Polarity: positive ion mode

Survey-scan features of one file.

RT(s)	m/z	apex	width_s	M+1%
239	530.326	1.4e4	2	-
239	658.149	1.3e4	2	-
239	637.390	9.0e3	2	-
239	648.648	8.9e3	2	-
239	655.396	5.4e3	2	-
240	533.533	6.0e4	2	-
240	532.742	5.2e4	2	-
240	533.332	5.0e4	2	-
240	533.733	4.5e4	2	-
240	656.911	4.0e4	3	-
240	662.910	3.4e4	2	79
240	876.864	3.3e4	2	126
240	529.138	3.0e4	2	-
240	656.661	2.8e4	2	93
240	534.525	2.6e4	2	-
240	528.936	2.2e4	2	-
240	534.326	2.2e4	2	-
240	529.337	2.1e4	2	-
240	657.412	1.3e4	2	-
240	942.371	1.2e4	4	-
240	648.397	1.2e4	2	-
240	529.539	1.1e4	2	-
240	843.612	1.0e4	3	-
240	545.731	9.4e3	3	-
240	677.653	8.6e3	2	-
240	666.402	8.5e3	2	-
240	524.329	7.8e3	2	-
240	878.851	7.7e3	2	-
240	534.927	6.1e3	1	-
240	542.539	6.2e4	2	-
240	667.917	4.5e4	2	-
240	537.942	4.2e4	2	-
240	543.334	4.1e4	3	-
240	673.916	4.0e4	2	73
240	891.536	4.0e4	3	126
240	663.660	3.7e4	2	-
240	541.747	3.5e4	2	-
240	543.132	3.3e4	2	-
240	667.667	2.9e4	2	116
240	537.740	2.9e4	2	-
